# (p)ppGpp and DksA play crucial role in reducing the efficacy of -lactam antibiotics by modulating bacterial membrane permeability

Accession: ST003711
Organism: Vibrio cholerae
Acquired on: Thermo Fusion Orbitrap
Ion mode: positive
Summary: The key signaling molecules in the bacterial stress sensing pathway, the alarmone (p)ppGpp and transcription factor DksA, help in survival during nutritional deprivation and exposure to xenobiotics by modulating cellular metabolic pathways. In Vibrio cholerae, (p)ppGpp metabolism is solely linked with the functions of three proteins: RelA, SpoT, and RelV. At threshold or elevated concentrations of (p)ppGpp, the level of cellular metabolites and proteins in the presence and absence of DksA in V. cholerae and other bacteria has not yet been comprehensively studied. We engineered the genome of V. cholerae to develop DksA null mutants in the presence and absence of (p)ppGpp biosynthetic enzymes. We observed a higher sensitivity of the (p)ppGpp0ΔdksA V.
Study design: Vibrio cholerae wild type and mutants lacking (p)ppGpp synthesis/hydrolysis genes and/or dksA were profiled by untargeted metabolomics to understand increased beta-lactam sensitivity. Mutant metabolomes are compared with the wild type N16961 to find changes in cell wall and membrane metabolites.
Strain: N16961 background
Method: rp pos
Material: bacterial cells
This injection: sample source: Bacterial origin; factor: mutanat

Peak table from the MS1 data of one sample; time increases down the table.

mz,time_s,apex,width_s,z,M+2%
225.1486,162,4.1e3,37,-,-
286.2821,162,4.0e3,16,-,-
175.1112,162,3.7e3,12,-,-
327.0082,162,3.7e3,11,-,-
272.2666,162,3.5e3,23,-,-
120.9809,164,2.4e4,184,-,-
167.0554,164,1.2e4,179,-,-
229.2162,164,1.0e4,195,-,-
227.9383,164,9.4e3,112,-,-
373.0806,164,6.6e3,71,-,-
174.1278,164,6.2e3,67,-,-
107.9669,164,5.1e3,35,-,-
206.1984,164,4.8e3,50,-,-
97.0077,164,4.6e3,69,-,-
96.0890,164,4.5e3,50,-,-
241.2049,164,4.0e3,34,-,-
292.2200,164,3.8e3,37,-,-
229.1435,164,3.4e3,32,-,-
110.0601,164,3.2e3,12,-,-
392.2877,164,2.9e3,11,-,-
463.1457,166,1.6e4,333,-,-
135.9454,166,9.6e3,99,-,-
164.9481,166,9.0e3,112,-,-
199.1329,166,6.2e3,159,-,-
143.0815,166,4.0e3,27,-,-
257.2112,166,3.5e3,32,-,-
130.9652,167,1.8e4,21,-,-
151.0754,167,1.5e4,126,-,-
356.0690,167,1.1e4,28,-,-
185.1649,167,1.0e4,14,-,-
431.0682,167,6.0e3,115,-,-
193.0287,167,6.0e3,21,-,-
118.0500,167,5.4e3,64,-,-
464.1308,167,5.2e3,32,-,-
131.1067,167,5.0e3,142,-,-
143.9969,167,4.7e3,55,-,-
100.0758,167,4.6e3,41,-,-
142.1308,167,4.3e3,34,-,-
186.1569,167,4.0e3,21,-,-
117.1023,167,2.5e3,14,-,-
118.9427,169,2.7e4,122,-,-
391.1088,169,1.7e4,145,-,-
134.9869,169,1.4e4,112,-,-
93.0700,169,9.6e3,174,-,-
108.0809,169,7.4e3,133,-,-
75.0806,169,7.0e3,131,-,-
146.9376,169,6.7e3,129,-,-
319.0623,169,5.0e3,25,-,-
179.1795,169,3.7e3,48,-,-
141.0547,169,3.4e3,14,-,-
119.0856,171,1.3e4,206,-,-
176.0376,171,9.6e3,12,-,-
282.2792,171,5.5e3,83,-,-
299.1003,173,1.0e4,11,-,-
163.0182,173,8.1e3,191,-,-
100.1122,173,5.2e3,112,-,-
91.0544,173,3.8e3,35,-,-
136.9532,174,1.5e4,113,-,-
141.0910,174,1.1e4,20,-,-
406.3530,174,9.9e3,7,-,-
71.0493,174,8.7e3,175,-,-
115.0386,174,6.0e3,14,-,-
375.1015,174,5.6e3,144,-,-
191.1794,174,4.5e3,66,-,-
116.0166,174,3.7e3,14,-,-
270.2510,174,3.5e3,18,-,-
183.1015,176,9.3e3,12,-,-
241.1799,176,4.2e3,34,-,-
157.0472,178,8.4e3,7,-,-
303.0563,178,4.6e3,9,-,-
242.2195,178,4.4e3,32,-,-
70.0653,178,3.9e3,37,-,-
465.1275,178,3.2e3,14,-,-
151.1482,180,8.2e3,209,-,-
315.0501,180,6.1e3,11,-,-
230.1863,180,5.5e3,18,-,-
166.9863,180,5.3e3,165,-,-
187.0965,180,5.0e3,122,-,-
225.1481,180,4.1e3,25,-,-
177.1274,180,3.3e3,35,-,-
166.0724,182,1.5e4,9,-,-
163.1118,182,9.6e3,193,-,-
336.5932,182,7.6e3,14,-,-
297.0394,182,4.8e3,11,-,-
187.1693,182,4.8e3,97,-,-
255.1955,182,4.4e3,106,-,-
179.1064,182,4.4e3,14,-,-
405.1246,182,3.7e3,18,-,-
161.1325,182,3.1e3,16,-,-
77.0599,183,1.0e4,200,-,-
223.1603,183,7.1e3,35,-,-
165.1638,183,6.3e3,191,-,-
405.0097,183,5.6e3,46,-,-
236.2090,183,3.7e3,12,-,-
211.1329,183,3.5e3,23,-,-
635.1414,185,2.8e4,12,1,-
326.0568,185,8.9e3,11,-,-
100.0839,185,8.2e3,145,-,-
278.1833,185,5.7e3,113,-,-
225.1961,185,4.7e3,44,-,-
313.1985,185,3.4e3,30,-,-
148.0605,185,3.4e3,11,-,-
248.0765,187,1.3e4,11,-,-
141.0910,187,1.1e4,12,-,-
651.1063,187,9.1e3,14,-,-
225.0430,187,9.0e3,18,-,-
657.1235,187,6.8e3,21,-,-
334.0430,187,6.8e3,12,-,-
176.9845,187,5.8e3,159,-,-
110.0601,187,3.0e3,28,-,-
256.2352,189,9.6e3,491,-,-
637.1172,189,7.9e3,11,-,-
270.0585,189,6.3e3,9,-,-
179.1059,189,4.3e3,11,-,-
179.1794,189,3.9e3,19,-,-
234.9517,189,3.8e3,19,-,-
220.0638,190,2.5e4,11,-,-
130.9653,190,1.6e4,183,-,-
128.1152,190,5.6e3,147,-,-
161.9696,190,4.6e3,44,-,-
194.1621,190,4.3e3,92,-,-
215.2006,190,4.3e3,46,-,-
185.1900,192,1.2e4,191,-,-
183.1015,192,8.7e3,12,-,-
306.2430,192,3.6e3,19,-,-
174.0761,192,3.6e3,7,-,-
243.2319,194,5.6e3,48,-,-
136.1202,194,5.3e3,73,-,-
129.0659,194,4.1e3,99,-,-
149.1325,196,7.6e3,73,-,-
113.9638,196,4.3e3,21,-,-
236.1727,196,4.3e3,21,-,-
159.1380,198,1.3e4,195,-,-
127.0503,198,1.3e4,7,-,-
167.1067,198,1.2e4,82,-,-
213.2213,198,8.6e3,60,-,-
165.1387,198,7.8e3,60,-,-
146.9740,198,4.2e3,16,-,-
251.2370,198,3.9e3,14,-,-
189.1638,198,3.8e3,14,-,-
357.0669,199,8.6e3,57,-,-
118.0944,199,4.9e3,35,-,-
469.0989,199,4.4e3,96,-,-
250.2012,199,3.4e3,11,-,-
113.0190,199,3.3e3,18,-,-
151.0088,199,3.1e3,14,-,-
215.1390,201,1.4e4,7,-,-
217.1070,201,6.1e3,28,-,-
161.1173,201,4.9e3,32,-,-
83.0493,201,4.9e3,58,-,-
301.0586,201,3.7e3,11,-,-
235.1904,201,3.5e3,23,-,-
95.0605,201,3.3e3,28,-,-
206.0669,201,2.6e3,11,-,-
152.0165,201,2.5e3,18,-,-
169.0471,203,1.2e4,11,-,-
129.0546,203,1.0e4,18,-,-
115.0389,203,6.3e3,34,-,-
161.0961,203,5.2e3,204,-,-
150.0060,203,3.4e3,25,-,-
374.1032,205,9.5e3,51,-,-
132.0656,205,8.2e3,136,-,-
155.1342,205,5.2e3,103,-,-
207.2108,205,4.9e3,55,-,-
203.1431,205,4.8e3,43,-,-
464.1307,205,4.2e3,27,-,-
112.0839,205,4.0e3,27,-,-
130.1308,205,3.9e3,32,-,-
169.1587,206,1.2e4,308,-,-
161.0122,206,9.6e3,395,-,-
116.1071,206,6.8e3,53,-,-
431.0859,206,5.1e3,58,-,-
100.0394,206,3.9e3,16,-,-
143.0816,206,3.6e3,18,-,-
334.1887,206,3.1e3,34,-,-
259.0924,208,1.4e4,9,-,-
235.2462,208,8.7e3,191,-,-
156.1465,208,7.1e3,200,-,-
306.0809,208,5.8e3,7,-,-
159.0652,208,5.2e3,119,-,-
81.0449,208,4.2e3,43,-,-
104.0788,208,3.2e3,19,-,-
464.1433,210,1.0e4,152,-,-
248.9674,210,8.6e3,124,-,-
392.2879,210,4.5e3,46,-,-
280.0967,210,3.8e3,32,-,-
79.0544,212,8.7e3,193,-,-
161.1325,212,4.0e3,27,-,-
194.1469,212,3.6e3,16,-,-
223.0966,212,3.3e3,23,-,-
173.0795,212,3.2e3,28,-,-
181.0849,212,2.9e3,12,-,-
122.0682,213,9.4e3,131,-,-
177.9923,213,7.6e3,112,-,-
223.1604,213,6.2e3,32,-,-
428.3817,213,4.7e3,57,-,-
148.0605,213,4.1e3,16,-,-
362.1388,213,3.2e3,32,-,-
265.1799,213,2.8e3,16,-,-
193.1223,215,6.2e3,81,-,-
237.1844,215,5.7e3,67,-,-
373.0808,215,5.6e3,16,-,-
321.3194,215,4.8e3,39,-,-
164.9790,215,3.9e3,16,-,-
162.9914,217,1.6e4,23,-,-
178.9638,217,6.7e3,124,-,-
594.1582,217,4.8e3,43,-,-
251.2006,217,4.6e3,60,-,-
128.1071,217,4.0e3,35,-,-
136.0757,217,4.0e3,115,-,-
307.3037,217,3.8e3,7,-,-
535.1885,219,1.2e4,7,-,-
680.1101,219,7.9e3,46,-,-
285.2425,219,4.7e3,32,-,-
177.0071,219,3.0e3,30,-,-
279.0647,221,1.7e4,7,-,-
183.1014,221,9.8e3,32,-,-
115.0389,221,7.4e3,14,-,-
74.0683,221,4.7e3,30,-,-
206.0668,221,4.5e3,11,-,-
129.0545,222,2.3e4,5,-,-
278.2327,222,5.9e3,34,-,-
281.2476,222,5.8e3,195,-,-
201.1122,222,4.1e3,73,-,-
234.0973,224,2.5e4,30,-,-
136.0618,224,2.0e4,14,-,-
111.0442,224,1.3e4,11,-,-
115.0389,224,7.0e3,18,-,-
211.1329,224,4.8e3,76,-,-
313.2141,224,4.5e3,105,-,-
139.1393,224,4.3e3,25,-,-
247.2268,226,7.6e3,87,-,-
100.1122,226,5.7e3,35,-,-
172.1414,226,4.1e3,23,-,-
175.1114,226,3.3e3,11,-,-
137.0296,226,2.9e3,14,-,-
139.0503,228,5.8e3,71,-,-
442.3010,228,5.6e3,41,-,-
430.0885,228,5.4e3,89,-,-
236.2091,228,4.6e3,62,-,-
466.1128,229,9.3e3,12,-,-
137.0597,229,6.0e3,46,-,-
256.0792,229,5.1e3,32,-,-
213.1486,229,4.9e3,188,-,-
314.0913,231,7.8e3,14,-,-
464.1309,231,5.1e3,12,-,-
267.1956,231,4.0e3,14,-,-
265.2164,231,3.5e3,12,-,-
239.1648,231,2.7e3,16,-,-
141.0910,233,1.3e4,53,-,-
277.2650,233,1.1e4,145,-,-
131.0704,233,6.6e3,103,-,-
76.0395,233,6.2e3,328,-,-
227.1642,233,6.2e3,55,-,-
241.9540,233,5.2e3,55,-,-
81.0530,233,4.6e3,18,-,-
250.2015,233,4.2e3,27,-,-
144.1101,233,3.9e3,14,-,-
197.1167,233,3.9e3,21,-,-
104.0707,233,3.8e3,18,-,-
279.2724,233,3.8e3,16,-,-
141.0660,233,3.5e3,28,-,-
158.0813,233,3.4e3,21,-,-
257.1360,233,3.4e3,16,-,-
174.0761,233,2.9e3,14,-,-
307.0440,235,2.6e4,7,-,-
526.6411,235,1.6e4,19,-,-
520.1392,235,5.6e3,64,-,-
146.0812,235,5.6e3,244,-,-
102.1279,235,3.7e3,19,-,-
147.0139,238,8.4e3,161,-,-
387.1223,238,7.2e3,7,-,-
595.1707,238,5.6e3,7,-,-
136.1203,238,4.2e3,12,-,-
181.0020,238,3.2e3,16,-,-
205.1224,240,5.9e3,147,-,-
203.1278,240,4.1e3,19,-,-
356.1202,240,3.4e3,7,-,-
139.1393,240,3.4e3,19,-,-
302.1444,240,3.3e3,21,-,-
130.0500,242,1.2e4,103,-,-
605.6758,242,1.1e4,12,2,-
183.1014,242,9.1e3,16,-,-
180.1019,242,5.7e3,7,-,-
328.1503,242,4.7e3,11,-,-
270.2509,242,3.5e3,12,-,-
276.1191,244,9.0e3,16,-,-
502.1103,244,7.3e3,12,-,-
442.3011,244,5.3e3,21,-,-
392.2877,244,3.6e3,12,-,-
469.1062,245,2.9e4,7,-,-
165.0910,245,2.8e4,18,-,-
268.1040,245,2.1e4,7,-,-
173.0785,245,1.9e4,5,-,-
181.9872,245,1.3e4,248,-,-
151.0966,245,9.2e3,48,-,-
161.9814,245,8.0e3,172,-,-
198.0373,245,7.5e3,32,-,-
348.1595,245,6.3e3,234,-,-
430.0888,245,5.0e3,21,-,-
376.2595,245,4.8e3,87,-,-
172.1413,245,4.1e3,19,-,-
152.0165,245,3.7e3,25,-,-
163.0754,245,3.1e3,18,-,-
241.1799,247,6.3e3,85,-,-
123.0033,247,5.1e3,14,-,-
81.0449,247,4.8e3,32,-,-
278.1833,247,4.8e3,32,-,-
431.0860,247,4.0e3,16,-,-
664.2310,249,2.8e4,11,-,-
148.9758,249,2.7e4,11,-,-
195.1232,249,1.8e4,7,-,-
468.1019,249,9.6e3,35,-,-
393.0833,249,9.5e3,301,-,-
115.0389,249,5.5e3,35,-,-
210.1125,249,5.4e3,12,-,-
223.1604,249,4.8e3,21,-,-
373.0807,249,4.1e3,18,-,-
93.0128,249,3.9e3,19,-,-
594.1582,249,3.7e3,16,-,-
235.1905,249,3.7e3,34,-,-
222.1125,251,5.7e3,78,-,-
159.1129,251,5.3e3,39,-,-
464.1304,251,5.0e3,12,-,-
215.2006,251,3.9e3,46,-,-
267.2320,251,3.9e3,14,-,-
113.0190,251,3.7e3,19,-,-
214.0897,252,6.8e3,422,-,-
205.0120,252,5.4e3,21,-,-
206.0668,252,4.5e3,21,-,-
486.0634,254,2.1e4,9,-,-
508.0452,254,6.4e3,7,-,-
117.0547,254,4.8e3,18,-,-
229.1799,254,4.6e3,89,-,-
323.0693,256,2.7e4,5,-,-
590.6706,256,1.7e4,11,-,-
265.0655,256,9.2e3,7,-,-
241.2049,256,6.0e3,144,-,-
205.0819,256,5.9e3,35,-,-
479.1432,256,4.5e3,43,-,-
203.1431,256,3.5e3,11,-,-
793.2736,258,1.2e4,9,-,-
227.0639,258,1.1e4,28,-,-
284.2666,258,7.5e3,94,-,-
321.3194,258,4.2e3,37,-,-
257.2112,258,3.5e3,19,-,-
808.3569,260,1.8e4,7,-,-
187.0965,260,4.8e3,50,-,-
220.1778,260,3.8e3,14,-,-
624.1338,261,3.0e4,7,2,-
635.6275,261,2.2e4,9,-,-
620.6483,261,2.2e4,9,-,-
638.6339,261,2.0e4,9,-,-
641.6424,261,1.7e4,7,-,-
657.6098,261,9.8e3,11,-,-
632.1414,261,5.5e3,9,-,-
668.6012,261,5.1e3,11,-,-
148.0605,261,3.5e3,11,-,-
208.1332,263,1.1e4,23,-,-
192.1383,263,1.0e4,16,-,-
148.9758,265,2.7e4,19,-,-
167.1067,265,1.4e4,85,-,-
376.6461,265,7.9e3,12,-,-
195.1380,265,5.9e3,154,-,-
250.2014,265,4.7e3,21,-,-
203.1067,265,4.6e3,81,-,-
95.0605,265,3.3e3,19,-,-
129.0546,267,6.8e3,28,-,-
128.1071,267,6.0e3,19,-,-
177.9560,267,4.6e3,18,-,-
251.2007,267,4.1e3,19,-,-
348.1766,268,2.9e4,9,-,-
448.0866,268,1.9e4,7,-,-
586.1884,268,1.9e4,14,2,-
141.0910,268,1.4e4,21,-,-
598.1672,268,4.8e3,9,-,-
100.0758,270,1.1e4,34,-,-
177.1638,270,1.1e4,142,-,-
280.9936,270,9.4e3,144,-,-
405.1246,270,8.7e3,254,-,-
316.1333,270,4.3e3,14,-,-
181.0020,270,4.0e3,27,-,-
104.0788,270,3.6e3,12,-,-
194.1468,270,3.5e3,12,-,-
139.1393,270,3.5e3,11,-,-
212.0529,272,1.6e4,18,-,-
298.1146,272,1.2e4,12,-,-
114.0551,272,8.0e3,371,-,-
597.1794,272,7.6e3,19,-,-
449.1217,272,5.4e3,12,-,-
162.9914,274,3.0e4,57,-,-
281.0512,274,4.8e3,37,-,-
435.2954,274,3.8e3,23,-,-
768.1225,275,1.5e4,18,1,-
141.0910,275,1.1e4,18,-,-
86.1047,275,6.6e3,209,-,-
226.1591,275,5.4e3,211,-,-
158.1257,275,4.6e3,14,-,-
115.0387,275,4.5e3,9,-,-
452.1334,277,1.4e4,9,-,-
